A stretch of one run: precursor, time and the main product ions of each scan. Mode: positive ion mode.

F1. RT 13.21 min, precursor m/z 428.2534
#m/z (Th),rel_int
376.218,155
375.217,403
333.201,211
316.187,177
315.192,360
297.171,840
289.246,173
269.187,253
255.158,159
237.149,546
219.135,612
203.141,163
202.129,167
201.127,999
192.146,209
191.144,458
175.150,391
163.147,157
161.133,203
135.115,208
133.101,241
123.115,303
121.101,178
119.086,214
113.096,447
109.103,245
95.086,271
95.049,494

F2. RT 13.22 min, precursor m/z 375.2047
#m/z (Th),rel_int
333.205,95
316.195,150
315.200,279
302.184,165
297.182,220
269.192,187
241.195,95
219.134,112
213.126,95
202.133,112
201.125,529
191.141,304
175.152,176
173.131,221
149.093,86
135.115,96
133.101,200
131.080,115
123.080,111
121.103,222
113.096,184
109.099,104
97.064,88
95.050,999
93.068,117
83.048,419
81.068,197
67.059,130

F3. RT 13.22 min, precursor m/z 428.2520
#m/z (Th),rel_int
375.215,470
333.201,183
316.194,160
315.191,539
297.172,714
289.256,180
271.237,185
269.196,250
255.158,230
237.150,467
231.139,233
219.136,648
203.143,203
202.133,220
201.128,999
191.144,644
175.149,386
173.132,237
161.130,170
147.114,160
133.101,166
123.115,303
121.100,162
113.096,528
109.100,183
95.085,305
95.049,878
81.069,161

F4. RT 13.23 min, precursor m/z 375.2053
#m/z (Th),rel_int
316.201,73
315.193,372
297.178,108
292.212,66
241.194,69
231.142,75
213.126,71
202.135,99
201.127,553
193.155,64
192.146,110
191.143,235
175.147,113
173.134,183
161.127,71
159.116,71
147.120,80
135.117,115
133.104,84
121.101,171
119.086,90
96.053,97
95.084,195
95.049,999
84.053,73
83.048,607
69.070,92
67.056,203

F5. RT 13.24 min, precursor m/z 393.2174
#m/z (Th),rel_int
377.259,296
376.260,999
297.171,524
289.254,261
271.242,211
255.158,220
251.160,164
219.136,691
209.150,195
201.126,662
192.150,189
191.145,665
175.146,547
173.130,214
163.148,156
161.131,187
147.116,219
135.114,379
133.101,500
123.115,267
121.100,293
119.085,439
109.099,280
107.090,163
95.086,305
95.049,351
81.069,313
67.057,164

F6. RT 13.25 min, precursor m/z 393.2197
#m/z (Th),rel_int
377.263,259
376.261,919
315.195,292
297.171,586
289.256,272
271.242,422
237.143,242
220.148,217
219.136,819
201.128,780
191.141,999
175.148,426
173.131,224
161.132,312
149.132,278
147.115,268
135.118,232
133.102,453
123.117,340
121.103,254
119.087,455
109.101,374
107.086,319
95.085,507
95.049,684
83.086,217
81.068,328
67.054,227

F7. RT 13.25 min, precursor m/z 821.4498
#m/z (Th),rel_int
411.243,130
395.267,60
394.230,152
393.231,553
376.218,331
375.219,999
358.203,75
357.199,200
334.215,73
333.201,330
316.188,109
315.193,338
310.172,68
309.171,303
298.178,140
297.174,443
291.279,74
289.250,52
271.234,54
255.159,115
251.169,53
231.132,77
219.139,54
205.159,68
201.129,74
175.147,146
113.095,245
95.084,62

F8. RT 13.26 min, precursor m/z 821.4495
#m/z (Th),rel_int
411.242,82
394.230,184
393.233,498
377.225,44
376.221,291
375.216,999
357.208,209
334.214,44
333.203,259
323.193,69
315.184,253
309.169,245
298.169,79
297.174,366
291.267,41
289.251,64
287.201,43
281.176,44
271.239,55
255.158,66
237.143,73
233.153,42
203.142,100
201.128,90
175.148,112
141.051,65
113.099,133

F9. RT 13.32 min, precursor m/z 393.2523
#m/z (Th),rel_int
376.261,798
290.253,285
289.251,699
272.247,222
271.241,999
215.180,530
201.168,194
189.162,412
187.145,334
175.148,583
173.133,192
163.149,289
161.132,581
149.132,565
147.117,529
137.131,272
135.116,589
133.099,653
123.116,815
121.101,589
119.085,248
109.100,789
107.085,534
105.069,314
95.085,837
93.072,256
81.069,671
67.055,227

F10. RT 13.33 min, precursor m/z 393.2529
#m/z (Th),rel_int
376.260,628
290.256,190
289.251,645
271.243,743
215.177,329
201.163,285
189.162,329
187.148,254
175.147,435
173.135,184
163.147,350
161.133,451
159.115,195
149.134,461
147.116,493
137.131,319
135.115,736
133.101,415
123.116,526
121.102,578
119.087,224
109.101,700
107.085,548
105.071,238
95.086,999
93.070,327
83.086,212
81.070,637

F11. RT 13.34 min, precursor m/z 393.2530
#m/z (Th),rel_int
376.257,443
289.252,689
271.243,935
215.179,364
201.164,311
189.166,387
187.148,249
177.163,256
175.149,594
173.131,218
163.148,300
161.133,490
149.131,510
147.117,554
137.133,308
135.118,512
133.101,431
123.116,761
121.101,759
119.086,352
109.101,993
107.086,506
105.072,201
97.100,176
95.085,999
93.070,380
83.086,224
81.069,687

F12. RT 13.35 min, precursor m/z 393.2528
#m/z (Th),rel_int
376.260,376
290.257,207
289.252,866
271.240,871
215.182,310
201.165,289
189.162,352
175.147,416
173.130,236
163.150,407
161.134,569
149.133,593
147.118,502
137.133,287
135.117,508
133.102,422
123.116,723
121.101,732
119.087,221
109.102,694
107.085,576
105.070,285
97.101,220
95.085,999
93.070,290
83.087,184
81.069,576
69.070,238

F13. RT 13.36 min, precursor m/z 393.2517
#m/z (Th),rel_int
376.258,559
290.255,272
289.249,693
272.243,332
271.240,959
215.180,426
201.160,350
189.165,384
187.149,277
175.149,509
173.133,196
163.150,376
161.131,426
149.133,570
147.116,558
137.132,248
135.117,703
133.102,427
123.116,759
121.101,732
119.085,301
109.101,931
107.086,633
105.070,394
95.086,999
93.071,261
83.085,233
81.070,690

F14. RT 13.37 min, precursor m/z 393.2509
#m/z (Th),rel_int
376.258,344
290.256,309
289.252,693
271.242,883
215.179,446
201.165,398
189.164,334
187.149,262
175.149,493
173.134,239
163.148,434
161.131,478
149.133,580
147.117,570
145.101,232
137.135,235
135.116,683
133.102,291
123.117,999
121.101,623
109.100,934
107.085,532
105.069,317
95.086,955
93.070,338
83.084,330
81.070,821
67.054,242

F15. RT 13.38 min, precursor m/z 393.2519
#m/z (Th),rel_int
376.256,365
289.252,780
271.242,950
215.178,466
201.165,268
189.163,325
187.147,287
177.163,247
175.147,549
173.131,307
163.149,300
161.133,559
149.133,581
147.118,535
145.101,204
137.133,247
135.117,720
133.099,424
123.116,746
121.101,650
119.085,241
109.102,856
107.085,583
105.070,231
95.085,999
93.069,336
81.069,612
67.054,210

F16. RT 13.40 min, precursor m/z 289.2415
#m/z (Th),rel_int
271.244,109
189.166,123
187.146,129
175.149,140
163.151,129
161.136,131
149.136,220
147.116,201
137.133,146
135.119,379
133.102,230
131.087,80
123.117,392
121.100,665
119.084,298
109.101,614
108.089,83
107.085,490
105.072,155
97.102,101
95.086,999
93.069,332
91.053,169
83.086,171
81.071,609
79.054,166
69.070,195
67.053,288

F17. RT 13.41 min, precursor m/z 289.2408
#m/z (Th),rel_int
271.246,159
215.179,94
189.162,108
175.147,131
163.147,165
161.131,183
149.135,229
147.117,186
145.101,93
137.132,100
135.119,306
133.100,179
123.116,410
121.102,473
119.085,159
109.102,692
107.085,463
105.070,237
96.087,99
95.086,999
93.070,435
91.052,223
83.086,179
81.070,699
79.055,180
71.086,98
69.071,205
67.056,289

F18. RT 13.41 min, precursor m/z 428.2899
#m/z (Th),rel_int
375.254,227
290.258,210
289.253,999
272.247,192
271.242,871
215.179,287
201.163,224
189.163,229
187.149,139
175.148,272
173.132,130
163.148,336
161.132,297
149.132,384
147.116,311
145.102,133
137.133,146
135.116,528
133.102,239
123.116,378
121.101,389
119.086,159
109.101,540
107.085,235
95.085,546
93.070,178
83.085,125
81.069,311

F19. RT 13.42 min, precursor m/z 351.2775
#m/z (Th),rel_int
291.266,130
273.259,161
203.177,87
189.164,85
177.163,112
163.150,193
161.132,102
149.132,337
147.118,113
137.131,142
135.117,458
133.101,135
123.117,409
121.101,400
119.085,73
111.115,98
109.101,880
107.085,345
97.100,180
96.090,80
95.085,999
93.069,325
91.055,78
83.086,172
81.069,717
79.055,119
69.070,252
67.054,251

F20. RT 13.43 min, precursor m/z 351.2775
#m/z (Th),rel_int
291.270,148
273.257,218
203.182,82
189.162,78
177.164,151
163.149,258
161.133,112
149.133,352
147.116,92
137.132,137
135.117,479
133.103,86
123.116,442
121.102,422
119.085,103
111.119,76
110.105,104
109.101,923
107.085,453
97.101,151
96.089,104
95.086,999
93.070,336
83.084,282
81.070,749
79.054,124
69.069,240
67.054,208

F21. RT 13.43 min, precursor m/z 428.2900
#m/z (Th),rel_int
375.254,134
290.253,215
289.252,999
272.246,202
271.242,946
215.180,329
201.163,205
189.165,190
187.150,166
177.161,131
175.148,272
163.147,299
161.132,319
149.131,369
147.117,279
137.132,219
135.117,427
133.102,186
123.116,481
121.102,458
119.084,174
109.101,513
107.087,204
105.071,115
95.085,532
93.069,212
83.086,100
81.069,343

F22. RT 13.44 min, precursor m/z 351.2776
#m/z (Th),rel_int
291.272,173
273.255,182
217.193,113
203.179,110
177.161,132
175.146,100
163.149,189
161.134,93
149.134,399
147.117,135
137.133,157
135.117,455
133.099,117
123.117,479
121.100,584
119.084,83
110.104,101
109.101,936
107.084,394
105.069,110
97.101,221
95.086,999
93.070,311
83.086,269
81.069,707
79.053,141
69.069,241
67.054,188

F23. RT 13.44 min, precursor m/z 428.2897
#m/z (Th),rel_int
375.253,223
290.254,271
289.253,999
272.246,276
271.242,979
231.208,141
215.179,386
201.162,284
189.163,271
187.151,160
175.147,460
163.147,337
161.132,356
149.132,481
147.117,409
137.132,192
135.117,398
133.101,263
123.117,552
121.101,447
119.086,178
109.102,639
107.085,333
105.069,133
97.100,146
95.086,640
93.070,265
81.070,348

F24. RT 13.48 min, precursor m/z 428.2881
#m/z (Th),rel_int
375.252,245
290.256,232
289.251,999
272.245,239
271.241,968
215.179,339
201.166,244
189.162,305
187.147,143
175.147,334
173.132,135
163.149,281
161.132,337
149.132,396
147.117,320
137.131,206
135.117,467
133.101,265
123.117,521
121.101,471
119.085,200
109.101,518
107.086,308
105.069,156
97.099,147
95.085,621
93.070,206
81.069,358

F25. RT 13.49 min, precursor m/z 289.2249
#m/z (Th),rel_int
271.240,182
175.148,249
173.128,151
163.155,139
161.130,225
159.118,114
151.145,96
149.134,389
147.116,407
145.106,136
137.136,118
135.121,304
133.102,378
123.118,379
121.101,656
119.088,208
109.101,810
107.084,740
105.071,334
97.102,133
95.086,999
93.068,553
91.053,210
83.085,273
81.070,970
79.055,145
69.070,494
67.056,252

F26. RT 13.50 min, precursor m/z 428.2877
#m/z (Th),rel_int
375.253,236
290.255,217
289.253,937
272.243,204
271.241,999
215.180,286
201.164,213
189.163,251
187.148,142
175.148,345
173.132,127
163.149,289
161.133,371
149.133,501
147.117,297
137.135,164
135.117,472
133.102,233
123.117,399
121.101,388
119.085,215
109.100,502
107.084,272
105.069,179
97.100,118
95.086,627
93.070,224
81.069,388

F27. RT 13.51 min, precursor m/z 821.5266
#m/z (Th),rel_int
804.163,66
394.268,278
393.262,999
376.354,83
376.255,226
375.433,63
375.256,661
291.335,66
291.266,102
289.333,98
289.254,682
272.252,70
271.247,368
215.179,65
191.169,55
175.149,160
163.150,58
161.132,66
149.130,65
123.121,67
119.091,56
95.085,103
81.068,61

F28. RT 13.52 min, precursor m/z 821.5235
#m/z (Th),rel_int
784.513,52
751.568,52
729.515,55
413.205,59
395.277,67
394.267,305
393.268,826
392.233,55
377.261,109
376.257,325
375.253,999
290.265,135
289.328,64
289.250,875
273.289,61
272.242,143
271.241,707
231.210,68
215.188,55
149.138,70
123.136,60
81.069,52

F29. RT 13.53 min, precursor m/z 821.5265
#m/z (Th),rel_int
778.244,53
766.484,62
449.962,74
415.365,57
395.251,64
394.266,318
393.263,999
390.226,65
376.254,266
375.251,847
357.259,60
354.216,53
291.266,110
290.257,152
289.253,581
273.248,55
272.246,180
271.245,512
231.203,65
147.117,93
121.103,61
109.104,59
95.091,61

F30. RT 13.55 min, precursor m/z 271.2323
#m/z (Th),rel_int
215.180,276
189.162,189
187.150,128
175.147,410
173.130,123
163.146,128
161.136,231
159.115,144
149.136,190
147.116,293
145.105,100
135.115,499
133.101,186
131.082,180
123.118,130
121.101,400
120.091,103
119.087,302
109.103,350
107.085,305
105.069,346
95.086,999
93.071,224
91.057,147
81.069,556
79.053,250
69.069,94
67.053,271

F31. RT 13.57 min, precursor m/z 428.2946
#m/z (Th),rel_int
375.253,185
290.254,288
289.252,999
272.246,263
271.242,906
215.178,302
201.164,237
189.163,193
177.163,167
176.152,133
175.149,379
173.134,154
163.149,270
161.133,298
149.134,400
147.116,347
137.132,162
135.118,398
133.103,301
123.117,485
121.102,486
119.085,178
109.101,661
107.085,363
95.086,558
93.069,192
83.086,144
81.069,310

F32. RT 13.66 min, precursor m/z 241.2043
#m/z (Th),rel_int
149.135,155
138.134,42
135.117,174
123.115,210
121.101,74
111.080,49
109.102,376
107.088,179
98.105,41
97.109,43
96.087,45
95.087,325
93.071,175
85.064,98
83.084,92
82.076,85
81.070,999
79.053,204
70.072,41
69.070,252
67.054,150

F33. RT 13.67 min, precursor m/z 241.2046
#m/z (Th),rel_int
223.205,47
205.222,61
177.161,51
149.135,155
137.133,168
136.128,40
135.119,98
123.115,191
121.098,89
111.116,80
110.107,46
109.101,310
108.089,43
107.085,185
97.106,67
95.084,414
93.069,296
91.048,42
83.085,52
81.069,999
79.055,140
69.070,294
67.054,120

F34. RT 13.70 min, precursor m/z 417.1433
#m/z (Th),rel_int
287.054,131
260.051,59
259.059,116
247.187,46
154.029,43
153.018,90
86.104,45
85.100,999

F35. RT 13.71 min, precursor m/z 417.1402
#m/z (Th),rel_int
305.105,59
305.065,75
287.062,52
259.060,162
159.126,42
153.018,115
119.084,54
113.094,69
85.101,999

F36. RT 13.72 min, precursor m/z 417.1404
#m/z (Th),rel_int
305.062,49
287.048,149
259.062,171
231.070,73
153.014,85
147.072,46
113.097,45
86.102,59
85.102,999

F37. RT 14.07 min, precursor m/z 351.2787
#m/z (Th),rel_int
291.265,134
274.263,102
273.259,203
203.177,108
189.167,80
177.168,78
163.149,378
161.134,76
149.136,333
147.113,119
137.131,207
135.118,414
133.101,108
123.117,435
121.101,338
111.115,171
110.102,91
109.102,703
107.088,371
105.067,76
97.101,218
96.089,115
95.086,999
93.070,216
83.085,249
81.069,694
69.069,353
67.056,134

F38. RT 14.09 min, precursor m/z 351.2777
#m/z (Th),rel_int
291.268,225
273.254,310
203.178,121
191.182,127
189.161,116
177.163,236
175.146,152
163.146,328
149.134,400
147.120,158
137.132,225
135.116,638
133.100,110
123.117,489
121.101,498
119.086,115
111.116,200
110.102,107
109.101,999
107.085,427
97.102,253
95.086,981
93.070,345
83.085,227
81.070,726
79.052,176
69.069,492
67.054,155

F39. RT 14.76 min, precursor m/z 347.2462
#m/z (Th),rel_int
287.235,347
269.224,646
213.165,248
201.162,263
187.147,281
185.129,284
175.147,362
173.135,313
163.151,251
161.133,449
159.118,431
149.131,339
147.117,692
145.102,429
135.118,376
133.102,504
123.117,240
121.100,752
119.086,667
109.101,658
107.086,693
105.070,506
95.086,784
93.070,999
91.054,341
81.070,503
69.070,258
67.054,366

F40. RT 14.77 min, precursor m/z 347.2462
#m/z (Th),rel_int
287.238,193
269.227,384
213.163,259
187.150,178
175.146,263
173.133,251
163.148,187
161.132,485
159.116,395
149.132,297
147.117,551
145.103,329
135.116,491
133.101,612
131.085,217
123.117,236
121.101,525
119.085,736
109.101,557
107.085,486
105.070,423
95.085,879
93.070,999
91.055,246
81.070,564
79.055,303
69.069,185
67.055,313

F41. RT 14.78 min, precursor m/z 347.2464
#m/z (Th),rel_int
287.239,290
269.227,522
213.164,389
189.164,221
187.147,236
175.149,204
173.132,206
163.147,241
161.133,361
159.117,444
149.134,284
147.117,594
145.100,478
135.117,495
133.103,473
131.086,262
123.115,253
121.101,677
119.086,593
109.101,465
107.085,639
105.070,337
95.085,833
93.070,999
91.053,399
81.070,599
79.054,266
67.054,364

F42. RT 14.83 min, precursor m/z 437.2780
#m/z (Th),rel_int
333.279,212
274.258,170
273.256,706
217.192,137
203.183,159
191.177,131
189.164,144
177.166,191
163.148,456
161.132,156
149.133,622
147.118,120
137.131,164
135.117,583
133.104,188
123.119,473
121.103,654
119.085,153
109.101,674
107.085,349
97.101,187
96.090,116
95.085,999
93.069,219
83.085,197
81.070,496
69.068,252
67.056,155

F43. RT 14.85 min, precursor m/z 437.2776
#m/z (Th),rel_int
333.281,242
274.262,206
273.256,797
217.194,188
203.177,198
191.178,156
189.164,126
177.164,334
163.149,462
161.133,115
149.133,529
147.116,138
137.131,239
135.117,602
133.101,164
123.117,548
121.101,566
119.085,104
109.102,885
107.086,447
105.071,103
97.102,143
95.085,999
93.071,212
83.085,221
81.070,567
69.070,140
67.054,142

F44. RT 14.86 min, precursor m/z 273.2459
#m/z (Th),rel_int
203.179,63
190.166,80
177.164,121
175.169,88
164.147,65
163.149,163
161.135,62
149.135,410
147.117,184
137.128,88
135.116,316
134.112,68
123.117,491
122.101,69
121.102,455
119.088,69
110.102,68
109.102,619
107.085,468
105.070,270
95.084,999
93.069,429
91.053,108
83.087,94
81.070,618
79.054,270
69.070,272
67.057,189

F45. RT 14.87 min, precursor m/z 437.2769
#m/z (Th),rel_int
333.279,237
274.262,208
273.257,862
217.193,269
203.179,204
191.179,132
189.163,181
177.165,255
163.148,415
161.134,186
149.132,832
147.119,121
137.131,266
135.117,736
133.102,168
123.117,632
121.101,787
119.087,125
109.102,990
107.086,522
105.070,124
97.100,203
95.086,999
93.070,252
83.086,233
81.070,772
69.070,208
67.055,181

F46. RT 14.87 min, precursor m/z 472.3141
#m/z (Th),rel_int
378.275,77
377.268,226
334.282,161
333.279,557
274.259,300
273.258,999
217.195,211
203.179,117
191.179,98
189.163,107
177.162,320
164.151,80
163.149,447
161.130,91
151.147,80
149.134,526
137.133,101
135.117,438
123.116,402
121.101,317
109.102,514
107.085,110
97.104,73
95.085,445
93.071,90
81.070,288
69.069,98
67.056,88

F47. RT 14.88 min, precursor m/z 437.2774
#m/z (Th),rel_int
333.279,226
274.259,177
273.257,796
217.195,196
203.181,182
191.179,117
189.163,193
177.164,286
175.148,108
163.148,450
161.132,151
149.132,528
147.116,122
137.133,193
135.117,610
133.103,155
123.117,542
121.101,593
119.086,125
109.101,895
107.085,452
97.101,140
95.086,999
93.069,271
83.085,176
81.070,554
69.069,217
67.054,194

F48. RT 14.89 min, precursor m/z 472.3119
#m/z (Th),rel_int
378.274,76
377.267,217
334.282,135
333.279,550
274.261,272
273.258,999
218.197,98
217.192,304
203.177,165
191.180,172
177.164,272
175.147,84
164.154,78
163.149,392
161.133,110
151.149,84
149.133,459
137.131,153
135.117,374
123.119,331
121.103,244
111.117,100
109.102,532
107.085,166
97.103,87
95.086,480
83.085,85
81.070,348

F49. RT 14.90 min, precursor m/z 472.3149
#m/z (Th),rel_int
378.266,65
377.345,50
377.266,155
334.284,82
333.279,326
274.260,166
273.256,999
217.196,134
203.179,132
191.180,81
189.164,84
177.164,227
163.148,391
161.132,80
149.134,287
137.132,129
135.116,295
133.100,69
123.116,337
121.103,295
111.116,54
109.102,460
107.086,113
97.102,68
95.085,401
93.070,85
83.086,93
81.070,247

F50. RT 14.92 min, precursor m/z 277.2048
#m/z (Th),rel_int
189.186,62
175.144,53
147.119,67
135.119,442
133.107,101
122.106,53
121.102,618
120.095,67
119.087,161
119.060,62
109.101,155
107.085,599
106.073,130
105.073,140
105.044,85
95.086,292
94.078,79
93.069,999
91.053,333
87.039,71
83.085,84
83.045,59
81.069,133
80.059,86
79.054,672
77.041,158
69.071,140
67.055,245

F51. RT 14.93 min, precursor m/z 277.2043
#m/z (Th),rel_int
149.134,125
145.100,44
135.115,276
133.097,68
121.101,422
119.087,140
109.100,89
107.086,400
105.070,140
95.086,202
95.045,62
94.071,62
93.071,999
91.053,160
84.086,46
83.085,80
81.071,340
79.054,841
77.038,172
73.061,52
70.977,50
69.070,143
67.055,189
65.036,56

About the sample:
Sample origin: Eremophila mirabilis
MS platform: micrOTOF-Q II
Material: leaf extract
Setting: eremean
Phylogenetic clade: h11
Project: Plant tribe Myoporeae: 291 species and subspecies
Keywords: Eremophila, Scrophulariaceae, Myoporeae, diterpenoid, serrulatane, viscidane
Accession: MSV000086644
